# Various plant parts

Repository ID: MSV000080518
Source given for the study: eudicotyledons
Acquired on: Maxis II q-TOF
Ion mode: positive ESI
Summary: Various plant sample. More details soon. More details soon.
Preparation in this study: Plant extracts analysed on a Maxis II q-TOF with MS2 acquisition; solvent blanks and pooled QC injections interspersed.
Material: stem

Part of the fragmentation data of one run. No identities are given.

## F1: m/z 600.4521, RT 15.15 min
133.065 31
161.060 78
179.070 52
189.054 38
207.064 133
225.076 1000
226.079 161
227.088 55
243.086 67
281.138 440
282.139 75
299.149 365
300.153 48
411.275 327
412.278 109
523.395 30

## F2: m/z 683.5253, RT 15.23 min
290.138 63
306.137 51
308.150 1000
309.153 153
326.160 76
364.211 242
365.215 52
382.223 207
383.225 51
494.347 265
495.349 89

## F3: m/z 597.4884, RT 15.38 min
190.123 44
192.139 89
262.107 208
263.110 33
264.123 1000
265.128 135
280.118 114
282.133 444
283.137 68
318.169 37
336.181 87
337.189 31
338.197 260
339.196 54
394.260 45
448.303 46
449.307 31
450.321 34

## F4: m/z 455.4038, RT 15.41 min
109.068 34
397.346 1000
398.348 184
453.341 71

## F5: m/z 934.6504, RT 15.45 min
219.175 49
259.169 54
415.176 106
471.239 161
472.240 40
527.301 339
528.304 107
581.239 111
582.241 35
583.364 92
619.291 32
637.302 253
638.304 91
639.425 73
640.430 29
675.352 73
693.365 416
694.367 177
695.370 38
731.416 112
732.419 45
749.427 625
750.430 297
751.433 68
805.488 192
806.491 100
861.548 60
934.642 1000

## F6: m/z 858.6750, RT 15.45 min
296.257 32
678.600 222
679.605 101
696.613 1000
697.617 470
698.620 100
858.666 54

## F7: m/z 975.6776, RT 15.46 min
205.122 37
219.181 7
259.170 6
379.370 5
459.179 10
637.300 7
663.304 8
719.352 12
973.634 6
973.971 6
975.668 1000

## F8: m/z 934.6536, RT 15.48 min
219.175 39
415.176 97
471.238 142
472.242 40
527.301 299
528.304 96
581.239 106
582.242 34
583.363 84
619.290 32
637.302 241
638.304 91
639.425 76
675.353 69
693.364 423
694.367 175
695.371 39
731.416 121
732.417 53
749.428 854
750.430 322
751.432 69
787.477 30
805.490 215
806.493 103
861.551 62
862.555 35
934.644 1000

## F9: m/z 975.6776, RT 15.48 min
205.124 18
219.175 5
719.372 6
775.415 7
975.667 1000

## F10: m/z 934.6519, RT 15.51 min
219.175 46
415.177 118
438.502 42
471.238 220
472.240 49
527.301 471
528.303 148
581.238 161
582.243 48
583.364 120
619.287 41
637.302 327
638.302 107
639.426 112
675.353 87
693.365 605
694.367 229
695.369 48
731.419 163
732.420 69
749.427 911
750.430 434
751.433 80
805.489 293
806.493 135
861.550 70
862.562 42
934.639 1000

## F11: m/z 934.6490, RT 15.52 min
219.175 41
415.172 104
471.237 198
472.241 53
527.301 492
528.304 157
581.240 126
582.241 38
583.364 126
584.364 57
637.301 305
638.304 106
639.427 82
640.424 38
675.357 61
693.366 569
694.367 202
731.416 171
732.416 47
749.425 816
750.427 385
751.431 97
787.472 40
805.484 273
806.489 146
861.544 79
862.552 38
934.639 1000

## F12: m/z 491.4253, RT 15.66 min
83.028 119
88.080 108
129.075 87
137.131 61
149.099 143
167.104 62
171.012 47
185.094 93
203.105 239
231.102 110
232.105 64
315.232 365
316.233 71
361.235 143
431.329 158
432.319 62
433.360 77
457.353 55
457.399 102
473.355 122
474.383 82
475.402 1000
475.452 128
475.464 174
476.399 480
477.288 51
477.408 123
489.421 156

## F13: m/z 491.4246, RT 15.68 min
121.100 41
129.070 63
137.008 39
149.025 52
149.099 177
151.143 51
185.104 42
203.105 215
204.109 37
215.103 77
231.098 138
239.116 48
315.232 267
316.231 36
361.244 106
421.225 50
431.326 125
432.321 52
433.378 37
449.320 40
457.392 83
458.393 49
473.374 143
474.365 146
475.397 1000
476.402 394
477.403 105
489.417 150

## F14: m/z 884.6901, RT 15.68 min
296.258 45
704.617 204
705.623 89
722.629 1000
723.631 469
724.634 97
884.684 66

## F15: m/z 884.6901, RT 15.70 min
296.259 38
704.618 213
705.622 94
722.630 1000
723.633 488
724.636 108
884.680 70

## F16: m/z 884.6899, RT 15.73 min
296.258 36
704.618 216
705.622 96
722.631 1000
723.633 490
724.636 102
884.680 89

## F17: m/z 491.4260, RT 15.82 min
107.047 60
121.101 88
149.094 225
150.099 48
155.016 37
185.149 33
191.143 34
205.761 36
211.079 31
223.123 48
233.080 34
239.115 34
360.163 49
391.307 47
420.233 30
433.368 67
457.388 68
475.294 63
475.400 1000
476.407 407
477.406 50
489.317 52
489.448 79
491.422 80

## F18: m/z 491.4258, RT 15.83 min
83.022 40
125.030 35
149.070 44
149.095 359
153.008 37
165.133 36
171.015 73
187.110 41
193.127 39
193.162 45
223.111 83
268.273 40
295.164 40
365.167 60
372.739 36
406.683 39
433.366 125
457.376 73
473.439 39
474.837 44
475.306 56
475.401 1000
475.457 98
476.392 393
477.296 55
489.226 36
489.416 77
491.428 74

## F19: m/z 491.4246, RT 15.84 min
95.086 48
107.056 57
108.087 38
123.082 57
149.095 160
193.151 44
223.116 107
257.157 38
319.256 37
320.237 41
330.311 59
419.229 46
433.339 57
433.366 118
451.362 38
455.468 42
457.378 147
458.391 46
470.808 41
473.367 73
475.297 89
475.394 1000
475.476 97
476.401 311
477.389 89
489.416 92
489.498 44
491.420 123

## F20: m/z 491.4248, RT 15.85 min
111.046 40
121.102 49
149.095 142
175.146 34
189.163 43
223.113 40
293.299 34
429.322 38
433.369 54
457.384 94
458.406 39
472.418 36
473.378 34
473.394 47
475.300 64
475.400 1000
475.479 50
476.396 248
477.396 46
489.339 46
489.408 97

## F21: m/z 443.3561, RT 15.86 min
147.044 565
148.048 43
165.054 1000
166.057 162
203.180 32
415.390 34
443.351 159

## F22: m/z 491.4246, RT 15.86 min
97.029 32
107.051 108
122.010 34
123.082 42
123.115 37
147.125 36
149.096 407
149.134 82
150.102 55
167.144 34
171.012 44
171.034 39
203.102 52
228.167 35
246.976 32
345.233 37
419.240 65
433.367 176
458.396 32
474.410 48
475.291 44
475.399 1000
475.488 101
476.400 309
489.320 42
489.405 165

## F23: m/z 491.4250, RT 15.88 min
107.055 70
123.078 57
132.102 31
135.043 35
149.097 359
150.097 58
167.104 50
171.008 30
203.178 39
267.267 33
419.232 60
432.350 35
433.367 144
457.387 80
474.416 57
475.306 99
475.398 1000
476.399 429
477.283 74
477.393 96
489.405 120
491.424 125

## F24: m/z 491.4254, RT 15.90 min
107.047 41
149.096 180
171.016 50
239.109 70
422.322 46
427.886 38
431.344 58
433.372 99
434.182 42
471.775 37
475.290 109
475.398 1000
475.492 32
476.397 365
476.464 38
477.402 34
489.316 62
489.370 61
489.413 48

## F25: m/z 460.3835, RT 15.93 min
147.044 462
148.047 63
165.054 1000
166.057 131
443.351 305
444.354 96

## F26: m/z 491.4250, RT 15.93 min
80.947 59
88.078 77
111.119 42
123.079 135
137.128 67
149.097 115
149.130 60
159.114 40
223.115 122
231.201 60
430.374 40
431.327 141
432.329 50
433.373 53
434.060 41
457.389 62
458.371 47
472.360 51
473.420 43
474.409 68
475.299 121
475.399 1000
475.470 42
476.395 283
477.393 44
489.315 54
489.417 120
491.427 74

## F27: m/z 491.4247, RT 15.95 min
81.065 42
83.051 58
95.085 43
104.042 46
123.081 226
137.135 41
149.091 88
179.146 49
191.143 44
221.198 44
391.312 44
419.234 43
431.330 171
432.352 42
433.297 53
449.339 49
450.343 47
457.371 60
457.382 80
474.413 61
475.293 52
475.398 1000
475.451 100
476.366 59
476.402 386
476.453 75
489.416 87
489.809 62

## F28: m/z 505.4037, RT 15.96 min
88.075 59
149.131 48
165.054 224
189.090 69
199.110 81
218.117 31
231.105 42
245.112 51
301.218 83
329.248 128
357.242 44
359.259 37
407.333 53
443.349 84
444.351 55
471.401 55
472.409 44
487.379 127
488.374 35
489.415 1000
490.415 249
503.419 44
503.436 84
503.447 60

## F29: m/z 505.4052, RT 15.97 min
93.975 31
143.088 49
147.049 35
165.050 76
189.094 47
227.110 61
231.099 33
245.115 31
301.213 92
329.244 87
330.276 31
357.247 50
443.347 53
448.322 31
471.404 41
472.411 35
475.396 46
487.375 126
488.385 42
489.413 1000
490.420 301
491.422 82
503.449 41

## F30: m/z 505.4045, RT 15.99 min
165.054 32
227.106 32
245.121 32
301.215 144
329.248 129
471.372 34
471.414 51
472.404 35
487.387 50
488.379 53
489.413 1000
490.422 314
491.415 59
503.446 58
505.405 66

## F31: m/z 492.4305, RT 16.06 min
171.015 36
457.388 64
475.399 1000
476.401 438
477.400 119

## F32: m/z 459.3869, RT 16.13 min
107.049 377
149.096 1000
150.099 112
459.381 67

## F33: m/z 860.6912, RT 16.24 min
662.607 229
663.611 93
680.620 1000
681.620 444
682.628 94
842.669 103
843.673 38

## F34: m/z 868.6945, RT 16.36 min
457.367 37
688.624 179
689.621 94
706.633 1000
707.636 465
708.637 107
868.687 116

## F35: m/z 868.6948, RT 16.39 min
457.361 41
688.624 168
689.626 82
706.633 1000
707.634 456
708.639 98
868.689 94

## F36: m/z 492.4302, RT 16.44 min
121.101 32
167.109 52
177.055 142
178.060 39
195.066 205
457.385 47
473.362 100
474.362 44
474.408 34
475.400 1000
476.403 435
477.400 116

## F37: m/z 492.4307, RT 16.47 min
121.102 51
167.106 59
171.011 38
177.054 31
195.065 39
223.119 34
457.388 61
475.399 1000
476.402 394
476.453 32
477.400 163

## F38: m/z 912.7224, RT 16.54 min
714.639 182
715.641 89
732.651 1000
733.654 535
734.656 106
894.702 141
895.705 73

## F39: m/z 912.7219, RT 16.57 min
714.640 192
715.639 85
732.650 1000
733.654 507
734.657 115
894.703 111
895.706 54

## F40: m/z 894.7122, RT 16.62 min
714.638 144
715.643 81
732.649 1000
733.653 495
734.655 101
894.699 136

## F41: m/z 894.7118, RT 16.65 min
714.637 153
715.642 72
732.648 1000
733.653 519
734.653 108
894.702 136

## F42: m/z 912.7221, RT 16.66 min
714.637 151
715.645 64
732.649 1000
733.652 428
734.655 101
750.657 35
894.700 122
895.702 60

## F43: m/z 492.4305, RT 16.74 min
223.118 34
457.387 39
458.392 38
474.415 30
475.300 35
475.400 1000
476.402 377
477.401 107

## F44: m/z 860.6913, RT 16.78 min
296.259 30
680.622 172
681.618 64
698.629 1000
698.711 32
699.632 434
700.639 96
860.680 56

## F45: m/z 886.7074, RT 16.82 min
296.258 48
706.634 249
707.636 112
724.644 1000
725.647 532
726.650 112
886.698 72

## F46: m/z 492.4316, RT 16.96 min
171.014 34
223.119 31
457.389 77
474.416 37
475.400 1000
476.403 399
477.401 137

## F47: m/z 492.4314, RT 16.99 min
171.014 34
457.388 70
474.413 30
475.295 31
475.400 1000
476.402 424
477.399 135

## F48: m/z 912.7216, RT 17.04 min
296.257 35
378.191 124
438.213 54
550.339 34
732.649 182
733.651 63
750.661 1000
751.662 486
752.669 100

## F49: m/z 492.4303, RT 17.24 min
171.015 38
449.369 38
457.387 72
458.388 37
475.399 1000
476.402 406
477.399 141

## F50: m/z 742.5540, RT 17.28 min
251.092 592
252.095 94
269.102 1000
270.105 128
308.149 217
309.152 89
311.112 270
312.118 42
326.159 66
327.161 33
381.226 259
382.228 56
423.238 37
438.283 47
439.285 46
441.248 42
493.353 58
550.414 31
551.410 33
553.375 153
554.378 50
665.499 43

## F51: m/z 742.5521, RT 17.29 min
251.091 787
252.095 107
269.102 1000
270.106 141
308.149 245
309.153 122
311.112 311
312.114 61
326.160 69
327.164 39
381.228 269
382.229 65
423.239 85
438.285 56
439.288 60
441.248 53
493.352 69
551.420 43
553.373 241
554.378 66
665.494 40
